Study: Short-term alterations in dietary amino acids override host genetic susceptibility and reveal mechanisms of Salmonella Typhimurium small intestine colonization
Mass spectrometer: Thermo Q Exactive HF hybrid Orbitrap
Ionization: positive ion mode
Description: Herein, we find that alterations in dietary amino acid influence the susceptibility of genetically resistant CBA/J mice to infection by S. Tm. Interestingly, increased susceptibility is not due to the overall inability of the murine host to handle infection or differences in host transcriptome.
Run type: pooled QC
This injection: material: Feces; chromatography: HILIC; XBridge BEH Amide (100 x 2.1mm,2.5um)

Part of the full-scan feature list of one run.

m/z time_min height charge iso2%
550.3239 5.04 5.3e5 - -
112.0504 5.04 1.8e6 - -
359.2287 5.04 1.7e6 1 -
148.0605 5.04 7.5e5 - -
176.0918 5.04 4.8e5 - -
650.3846 5.04 8.5e5 1 -
553.3345 5.04 5.7e5 - -
543.1910 5.04 5.4e5 1 -
346.2335 5.04 5.1e5 1 -
532.2939 5.04 5.0e5 - -
664.3916 5.05 5.1e5 - -
120.0808 5.05 2.7e6 - -
421.1339 5.05 6.1e5 1 -
549.3205 5.06 1.8e6 - -
443.1160 5.06 6.8e5 - -
381.2107 5.06 5.7e5 1 -
587.1582 5.08 2.3e6 1 -
112.0505 5.08 2.0e6 1 -
244.0929 5.08 1.8e6 1 -
433.1340 5.08 9.2e5 - -
366.2023 5.08 7.0e5 1 -
391.2011 5.08 5.1e5 - -
487.1783 5.08 5.0e5 1 -
678.4182 5.08 4.4e5 1 -
713.4554 5.08 2.2e6 - -
118.0862 5.08 2.1e6 - -
600.2915 5.08 5.5e5 - -
566.1795 5.08 5.3e5 1 -
172.1081 5.08 2.2e6 1 -
447.0921 5.08 6.6e5 - -
714.4588 5.10 7.7e5 1 -
565.1761 5.10 2.2e6 - -
112.0504 5.10 1.6e6 - -
360.1915 5.11 5.5e5 1 -
74.0964 5.13 3.4e6 - -
255.1587 5.13 6.2e5 1 -
587.1374 5.13 5.1e5 1 -
531.3099 5.16 1.1e6 1 -
399.2601 5.16 5.8e5 - -
259.1288 5.16 5.7e5 1 -
727.8430 5.16 5.5e5 2 -
613.2620 5.17 7.4e5 1 -
305.0767 5.18 1.6e6 1 -
513.2993 5.18 9.0e5 - -
581.2751 5.18 6.7e5 1 -
227.1026 5.18 5.2e5 - -
145.1084 5.18 1.6e6 - -
100.0758 5.18 7.0e5 - -
289.1393 5.18 4.9e5 1 -
544.3115 5.18 4.6e5 1 -
166.0863 5.18 2.6e6 - -
313.1215 5.18 1.1e6 1 5
365.1917 5.19 6.1e5 - -
288.1917 5.19 1.3e6 1 -
204.0326 5.20 8.4e5 1 7
116.0705 5.20 6.4e5 - -
584.2548 5.20 4.4e5 - -
215.1391 5.21 2.5e6 - -
464.2503 5.21 4.7e5 - -
635.3815 5.22 9.6e5 2 -
325.1392 5.22 1.1e6 1 -
965.5074 5.22 8.9e5 1 20
345.2130 5.24 1.8e6 1 -
679.3830 5.24 6.2e5 1 -
183.0799 5.25 8.5e5 - -
407.1158 5.25 4.1e5 1 -
800.4873 5.26 4.6e5 1 11
230.1580 5.26 1.0e6 - -
516.2286 5.26 6.8e5 1 -
445.2654 5.27 5.6e5 1 -
609.2507 5.28 9.3e5 - -
461.2425 5.28 9.1e5 - -
841.4813 5.28 5.3e5 - -
276.1342 5.28 8.9e5 - -
435.1471 5.28 5.9e5 - -
517.2767 5.29 9.8e5 - -
426.1802 5.29 6.9e5 - -
456.2072 5.29 6.3e5 - -
367.1950 5.29 4.2e5 - -
359.2286 5.29 2.8e6 1 -
318.2022 5.29 8.6e5 - -
347.0946 5.29 6.1e5 1 -
575.3184 5.29 4.3e5 1 -
381.2105 5.29 5.3e5 - -
237.1233 5.30 2.0e6 1 -
210.0373 5.30 6.8e5 - -
614.3869 5.30 6.0e5 - -
320.1638 5.31 6.9e5 - -
403.2549 5.31 2.9e6 - -
644.3936 5.31 8.9e5 1 9
133.0989 5.31 5.5e5 - -
587.2800 5.31 4.6e5 1 -
306.0807 5.31 4.6e5 - -
565.2977 5.32 1.1e6 - -
131.1179 5.32 9.4e5 - -
416.2289 5.32 6.2e5 1 -
601.2970 5.32 5.7e5 1 -
389.2392 5.32 5.7e5 - -
431.2861 5.32 4.5e5 1 -
225.1209 5.32 1.1e6 1 -
425.2367 5.32 8.1e5 1 -
330.2021 5.32 6.0e5 1 -
352.1866 5.32 4.7e5 - -
373.2443 5.32 5.1e5 1 -
556.2765 5.33 7.0e5 - -
378.1869 5.33 6.5e5 1 -
404.2583 5.33 5.9e5 - -
284.0988 5.33 1.8e6 1 -
152.0567 5.33 9.5e5 - -
276.1441 5.33 4.3e5 - -
74.0964 5.34 2.7e6 - -
158.1176 5.34 1.2e6 1 -
959.5207 5.34 6.6e5 1 -
269.0743 5.34 6.0e5 1 -
247.0925 5.34 4.7e5 - -
416.2502 5.34 7.6e5 1 -
274.1760 5.35 1.0e6 - -
227.1390 5.35 7.2e5 1 -
202.1187 5.35 1.4e6 - -
404.1526 5.35 4.6e5 - -
288.1917 5.36 2.6e6 - -
312.1916 5.36 5.5e5 - -
332.2178 5.36 5.0e5 - -
264.1441 5.36 5.3e5 1 -
74.0964 5.37 3.2e6 - -
281.1496 5.37 1.5e6 1 -
599.3164 5.37 1.3e6 1 -
310.1735 5.37 7.7e5 1 -
228.1708 5.37 7.0e5 1 -
247.1112 5.38 4.9e5 1 -
615.2903 5.39 1.9e6 1 4
326.1476 5.39 1.2e6 1 8
441.2110 5.39 7.5e5 1 -
312.1320 5.39 7.1e5 1 -
383.1690 5.39 4.1e5 - -
84.9117 5.39 9.0e5 - -
241.0949 5.39 7.2e5 1 -
322.0548 5.39 4.2e5 - -
260.0532 5.40 6.4e5 1 -
203.1392 5.42 3.5e6 - -
311.1601 5.42 7.9e5 1 -
122.9245 5.42 1.1e6 - -
74.0964 5.43 3.0e6 - -
248.1494 5.43 1.1e6 1 -
122.9245 5.43 2.5e6 - -
74.0964 5.44 3.2e6 - -
237.1235 5.44 7.8e5 1 -
74.0964 5.45 3.0e6 - -
206.8860 5.46 2.1e6 - -
118.0862 5.47 2.4e6 - -
626.6925 5.48 5.5e5 - -
542.7313 5.49 1.1e6 1 50
458.7698 5.50 1.3e6 - -
374.8085 5.50 7.0e5 1 40
460.7678 5.50 5.5e5 - -
710.6537 5.50 5.4e5 1 -
206.8860 5.50 3.2e6 1 23
133.0318 5.51 1.0e6 - -
668.4339 5.51 4.2e5 1 -
794.6151 5.51 4.1e5 - -
74.0964 5.52 2.9e6 - -
157.0455 5.52 3.2e6 - -
182.0579 5.53 5.8e5 1 10
132.1019 5.53 1.9e6 - -
309.9312 5.53 5.9e5 - -
104.0529 5.54 1.3e6 - -
393.8927 5.54 5.8e5 - -
257.0533 5.54 4.4e5 1 -
144.1020 5.54 3.0e6 1 -
552.2300 5.55 4.7e5 1 -
514.3027 5.55 5.1e5 1 -
225.9700 5.56 3.2e6 1 15
104.0529 5.57 2.3e6 - -
513.2992 5.57 1.7e6 - -
684.3559 5.57 1.1e6 1 8
412.9767 5.57 7.4e5 - -
102.0551 5.57 4.3e5 - -
433.2654 5.57 4.3e5 - -
117.7617 5.57 9.9e5 3 -
118.4119 5.57 9.6e5 - -
117.7603 5.57 4.1e5 - -
226.1549 5.58 2.4e6 1 -
119.0833 5.58 1.7e6 1 -
162.1237 5.58 4.9e5 - -
135.0275 5.59 5.8e5 - -
118.4119 5.60 9.2e5 - -
74.0964 5.60 3.2e6 - -
140.0682 5.60 1.1e6 - -
257.1469 5.60 7.8e5 - -
203.1391 5.62 1.4e6 - -
324.1318 5.62 1.0e6 1 -
312.1318 5.63 1.4e6 1 -
271.1054 5.63 9.9e5 1 8
106.0863 5.63 7.8e5 - -
298.1163 5.63 1.0e6 1 -
342.1425 5.63 9.2e5 1 8
722.3118 5.63 7.2e5 - -
427.1953 5.63 7.0e5 1 -
524.2483 5.63 6.6e5 1 10
382.2447 5.63 5.5e5 1 -
